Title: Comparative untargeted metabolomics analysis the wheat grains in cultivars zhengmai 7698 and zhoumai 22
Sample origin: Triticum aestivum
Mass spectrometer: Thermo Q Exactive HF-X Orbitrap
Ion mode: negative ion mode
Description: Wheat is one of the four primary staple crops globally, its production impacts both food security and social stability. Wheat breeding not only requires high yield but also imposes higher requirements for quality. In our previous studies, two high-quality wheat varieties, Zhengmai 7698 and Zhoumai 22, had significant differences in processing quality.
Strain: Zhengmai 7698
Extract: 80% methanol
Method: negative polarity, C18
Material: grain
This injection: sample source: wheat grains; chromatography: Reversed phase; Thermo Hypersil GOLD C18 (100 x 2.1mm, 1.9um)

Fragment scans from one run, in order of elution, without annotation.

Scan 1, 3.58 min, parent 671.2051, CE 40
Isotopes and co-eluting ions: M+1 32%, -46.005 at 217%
  124.9515 Th / 10.0
  147.0902 Th / 11.5
  217.0033 Th / 100.0
  300.9800 Th / 16.0
  645.7780 Th / 12.7
  651.2438 Th / 9.9

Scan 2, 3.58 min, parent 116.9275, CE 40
  116.9287 Th / 100.0

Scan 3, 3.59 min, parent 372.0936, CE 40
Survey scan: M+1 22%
  93.9633 Th / 57.5
  174.8057 Th / 62.2
  214.8718 Th / 58.3
  214.9246 Th / 100.0
  288.8162 Th / 51.9
  300.9888 Th / 100.0

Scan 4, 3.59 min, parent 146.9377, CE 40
  61.3337 Th / 86.2
  63.1448 Th / 100.0
  123.5737 Th / 94.9

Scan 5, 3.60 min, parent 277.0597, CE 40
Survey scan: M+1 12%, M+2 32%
  62.3863 Th / 16.7
  70.3235 Th / 10.0
  74.4449 Th / 11.4
  84.8712 Th / 10.3
  91.3642 Th / 11.5
  158.9995 Th / 13.6
  162.1098 Th / 11.5
  216.3080 Th / 100.0

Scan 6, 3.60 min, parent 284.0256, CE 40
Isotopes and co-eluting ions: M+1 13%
  73.0174 Th / 19.3
  98.9562 Th / 45.9
  114.9515 Th / 42.5
  138.9498 Th / 23.5
  139.1542 Th / 19.3
  142.9470 Th / 64.7
  191.8658 Th / 19.3
  228.0381 Th / 23.7
  256.0303 Th / 100.0
  282.3325 Th / 22.4

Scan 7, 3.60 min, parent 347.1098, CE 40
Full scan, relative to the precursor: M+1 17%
  112.0182 Th / 59.4
  172.0635 Th / 87.5
  300.9865 Th / 100.0

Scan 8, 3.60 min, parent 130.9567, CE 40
  62.4712 Th / 100.0
  97.4703 Th / 38.1

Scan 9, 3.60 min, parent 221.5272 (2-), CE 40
  52.3426 Th / 20.1
  59.0128 Th / 24.9
  71.0134 Th / 24.6
  92.9955 Th / 25.5
  97.4488 Th / 21.8
  101.0242 Th / 22.1
  101.8449 Th / 21.2
  103.9200 Th / 22.1
  161.0462 Th / 27.2
  174.9206 Th / 63.1
  192.9294 Th / 100.0
  193.9319 Th / 20.5
  218.0300 Th / 20.8
  300.9883 Th / 32.2

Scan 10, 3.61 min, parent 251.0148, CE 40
  59.0129 Th / 20.5
  115.0400 Th / 18.3
  137.0220 Th / 23.2
  176.9176 Th / 18.2
  183.0268 Th / 100.0
  222.9220 Th / 23.1

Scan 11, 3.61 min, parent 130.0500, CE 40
  51.2543 Th / 71.0
  62.3932 Th / 100.0
  67.5608 Th / 68.6
  78.6440 Th / 73.2
  100.1795 Th / 67.9
  123.9961 Th / 82.5

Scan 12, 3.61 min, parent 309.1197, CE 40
  59.0130 Th / 45.6
  78.9631 Th / 36.9
  83.0569 Th / 39.7
  146.0825 Th / 100.0
  160.8797 Th / 40.8
  215.8284 Th / 34.4
  215.8744 Th / 83.4
  222.2828 Th / 41.1
  300.9780 Th / 48.4

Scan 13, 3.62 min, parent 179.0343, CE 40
  59.0126 Th / 4.8
  71.0133 Th / 4.3
  87.0082 Th / 2.2
  89.0241 Th / 3.1
  90.9970 Th / 39.0
  92.9946 Th / 4.9
  122.9596 Th / 3.4
  134.9870 Th / 100.0
  135.0453 Th / 2.0
  150.9533 Th / 9.9
  161.0461 Th / 2.6
  179.0367 Th / 8.3

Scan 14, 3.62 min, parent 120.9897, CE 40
  52.9686 Th / 93.8
  57.3413 Th / 87.8
  61.2574 Th / 95.5
  68.7429 Th / 100.0
  109.4252 Th / 98.2
  113.1437 Th / 87.5

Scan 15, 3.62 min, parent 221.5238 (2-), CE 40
  62.3813 Th / 20.1
  71.7862 Th / 14.8
  92.9948 Th / 12.1
  101.0243 Th / 13.0
  109.3958 Th / 11.6
  114.3696 Th / 12.5
  158.9239 Th / 13.3
  161.0443 Th / 11.6
  174.9204 Th / 29.3
  192.9282 Th / 87.3
  206.0242 Th / 20.0
  216.6173 Th / 100.0
  223.1738 Th / 12.3
  300.9860 Th / 27.0

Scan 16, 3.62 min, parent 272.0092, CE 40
  60.0668 Th / 25.4
  67.0981 Th / 26.2
  142.0513 Th / 36.9
  226.0060 Th / 100.0
  243.8665 Th / 38.1

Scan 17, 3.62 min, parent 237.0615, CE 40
  103.9198 Th / 58.2
  113.9582 Th / 39.6
  115.0035 Th / 46.1
  120.9964 Th / 100.0
  132.9909 Th / 73.2
  152.9968 Th / 48.6

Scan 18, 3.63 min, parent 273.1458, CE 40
  62.3761 Th / 12.6
  67.8637 Th / 12.4
  217.3224 Th / 100.0
  232.8667 Th / 14.0

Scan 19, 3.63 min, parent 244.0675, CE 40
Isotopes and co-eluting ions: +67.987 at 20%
  57.9237 Th / 34.9
  111.1044 Th / 44.4
  175.9607 Th / 41.3
  216.0755 Th / 99.9
  244.0713 Th / 100.0

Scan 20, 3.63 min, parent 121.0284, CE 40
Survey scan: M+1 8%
  58.3006 Th / 5.9
  62.3479 Th / 9.4
  70.5895 Th / 5.8
  83.2007 Th / 6.2
  121.0284 Th / 100.0

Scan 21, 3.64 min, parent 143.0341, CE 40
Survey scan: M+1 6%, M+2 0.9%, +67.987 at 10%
  53.2662 Th / 61.7
  62.3783 Th / 100.0
  66.1518 Th / 57.2
  68.7959 Th / 61.2
  76.0083 Th / 73.3

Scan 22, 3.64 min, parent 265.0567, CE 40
  59.0131 Th / 19.7
  96.0252 Th / 15.2
  112.9852 Th / 33.3
  152.8947 Th / 19.9
  219.1924 Th / 100.0

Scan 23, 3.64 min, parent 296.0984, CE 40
  59.0131 Th / 100.0
  89.0237 Th / 70.0
  90.0271 Th / 38.1
  101.0236 Th / 44.3
  216.0776 Th / 39.5
  216.0908 Th / 44.4
  216.1282 Th / 55.5
  255.1066 Th / 47.5

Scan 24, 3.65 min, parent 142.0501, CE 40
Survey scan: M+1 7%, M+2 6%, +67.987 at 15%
  64.0670 Th / 81.1
  72.0060 Th / 83.1
  110.0213 Th / 100.0
  133.0122 Th / 80.0

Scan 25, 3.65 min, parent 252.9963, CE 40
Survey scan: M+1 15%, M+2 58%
  84.0410 Th / 21.7
  119.0115 Th / 60.9
  163.0021 Th / 70.3
  163.9744 Th / 20.8
  206.9906 Th / 100.0

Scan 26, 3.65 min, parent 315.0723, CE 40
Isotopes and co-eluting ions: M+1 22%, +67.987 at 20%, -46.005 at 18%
  108.0214 Th / 73.0
  152.0122 Th / 51.7
  300.9719 Th / 57.5
  301.0046 Th / 59.5
  315.0749 Th / 100.0

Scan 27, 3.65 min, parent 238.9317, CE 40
  51.9412 Th / 15.2
  78.9586 Th / 16.8
  102.9566 Th / 53.8
  178.8042 Th / 17.5
  181.2243 Th / 16.3
  210.8963 Th / 39.2
  211.1110 Th / 19.9
  217.0137 Th / 31.2
  217.0393 Th / 100.0

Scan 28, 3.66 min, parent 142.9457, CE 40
  62.4018 Th / 100.0
  72.2371 Th / 67.0

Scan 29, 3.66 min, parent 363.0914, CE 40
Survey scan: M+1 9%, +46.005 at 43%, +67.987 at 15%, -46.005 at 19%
  79.0899 Th / 17.3
  80.0116 Th / 17.6
  99.9250 Th / 31.8
  115.9437 Th / 17.6
  158.9793 Th / 27.4
  217.1487 Th / 84.8
  217.1754 Th / 56.7
  295.1031 Th / 100.0
  300.9872 Th / 36.0
  326.9173 Th / 17.9

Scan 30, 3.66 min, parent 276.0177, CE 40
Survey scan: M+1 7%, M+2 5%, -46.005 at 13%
  67.9304 Th / 7.7
  68.9578 Th / 7.3
  102.9489 Th / 24.8
  105.0551 Th / 7.9
  130.0873 Th / 14.5
  181.8998 Th / 12.1
  186.0217 Th / 100.0
  204.0333 Th / 12.4
  216.9081 Th / 65.9
  229.8761 Th / 10.8
  230.0135 Th / 18.4
  232.0300 Th / 13.3
  248.0228 Th / 57.1
